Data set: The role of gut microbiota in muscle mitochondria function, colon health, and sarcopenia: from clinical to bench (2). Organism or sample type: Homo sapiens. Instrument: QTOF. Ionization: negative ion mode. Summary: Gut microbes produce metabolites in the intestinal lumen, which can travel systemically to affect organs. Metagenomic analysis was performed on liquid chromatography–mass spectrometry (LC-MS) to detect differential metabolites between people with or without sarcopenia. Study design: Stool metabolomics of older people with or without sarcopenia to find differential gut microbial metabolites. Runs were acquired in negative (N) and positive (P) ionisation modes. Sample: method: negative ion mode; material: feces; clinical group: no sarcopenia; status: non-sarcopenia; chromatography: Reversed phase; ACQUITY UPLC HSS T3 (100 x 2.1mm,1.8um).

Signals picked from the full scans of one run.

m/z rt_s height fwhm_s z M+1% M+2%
245.909 75 3.5e3 4 - - -
283.882 75 2.7e3 4 - - -
247.906 75 1.9e3 4 - - -
125.874 75 1.8e3 22 - - -
260.078 76 2.0e3 6 - - -
302.051 76 1.9e3 6 - - -
176.035 77 9.8e3 4 1 9 -
162.020 77 1.5e3 4 - - -
222.041 77 4.4e3 4 - - -
267.073 78 1.6e3 4 - - -
292.140 78 1.7e3 7 - - -
125.036 86 4.3e3 4 - - -
144.066 86 2.1e3 5 - - -
215.140 86 1.6e3 6 - - -
115.040 87 1.5e3 6 - - -
319.907 88 1.4e3 4 - - -
159.066 89 1.3e4 4 1 6 -
180.053 89 1.8e3 5 - - -
215.886 94 2.0e3 5 1 17 75
208.062 95 1.4e3 6 - - -
182.046 95 1.5e3 10 - - -
181.036 97 1.8e3 5 - - -
221.848 100 2.1e3 29 - - -
217.003 101 1.4e3 30 - - -
249.978 102 1.7e3 31 - - -
131.035 104 2.3e3 4 - - -
411.129 104 2.9e3 5 1 19 -
87.045 104 1.5e3 5 - - -
117.056 105 3.9e3 4 - - -
189.957 105 1.4e3 31 - - -
187.108 105 1.5e3 6 - - -
135.046 106 1.3e3 6 - - -
164.072 109 6.3e4 3 1 7 -
147.046 109 3.1e3 3 - - -
143.072 109 5.3e5 4 1 5 -
125.061 109 2.0e3 4 - - -
97.066 109 1.7e3 4 - - -
309.131 109 1.6e3 5 - - -
287.149 109 1.5e3 3 - - -
307.907 109 1.4e3 6 - - -
303.912 110 4.6e3 6 1 11 95
258.062 110 1.6e4 5 1 10 -
110.025 110 7.1e3 5 1 6 -
285.947 110 1.6e3 7 - - -
196.061 111 9.3e3 5 1 11 -
365.135 111 1.8e3 3 1 21 -
94.030 111 1.5e3 11 - - -
165.042 112 2.0e3 4 - - -
173.082 113 2.0e3 3 - - -
117.056 113 1.2e4 3 1 6 -
241.082 113 1.4e3 3 - - -
259.130 114 2.4e3 4 1 17 -
241.921 114 2.3e3 3 - - -
221.844 114 1.5e3 10 - - -
179.039 115 4.9e3 5 1 7 -
283.039 117 9.4e3 6 1 11 -
358.976 119 1.6e3 6 - - -
90.986 119 1.0e4 5 1 2 6
229.155 121 1.3e3 4 - - -
158.082 122 5.1e3 3 1 9 -
131.035 122 5.8e3 3 1 6 -
87.046 122 3.3e3 4 - - -
281.099 123 1.9e3 3 - - -
218.103 124 7.7e4 3 1 6 1
342.968 124 3.8e3 3 1 13 52
378.944 124 3.7e3 3 - - -
146.083 124 3.6e3 3 - - -
306.991 124 3.3e3 3 1 17 34
380.941 124 3.0e3 3 - - -
88.041 124 2.0e3 3 - - -
61.989 124 1.8e3 5 - - -
437.213 124 1.8e3 2 - - -
246.135 124 1.4e3 3 - - -
245.114 128 1.5e3 4 - - -
384.086 128 1.5e3 4 - - -
285.055 129 2.0e3 4 - - -
229.155 131 3.6e3 4 1 13 -
216.088 132 1.7e3 5 - - -
411.129 134 3.4e3 3 1 21 -
141.056 134 1.4e3 3 - - -
160.040 136 3.4e3 3 - - -
472.157 136 2.3e3 3 1 24 -
206.046 136 2.0e3 4 - - -
161.082 137 3.1e3 4 - - -
254.066 139 2.0e3 4 - - -
184.061 139 2.8e3 3 - - -
208.113 142 4.9e3 3 1 13 -
129.056 143 6.8e3 4 1 7 -
203.083 143 8.2e3 3 1 12 -
145.051 145 4.0e4 3 1 5 -
101.061 145 6.3e3 3 - - -
83.051 145 4.6e3 3 - - -
269.915 145 2.9e3 3 1 9 54
305.892 145 2.4e3 3 - - -
307.889 145 2.4e3 3 - - -
198.033 146 3.3e3 3 - - -
317.033 146 2.1e3 4 1 19 -
189.076 147 1.9e3 3 - - -
232.119 147 1.5e4 2 1 9 -
329.081 148 1.5e3 3 1 34 -
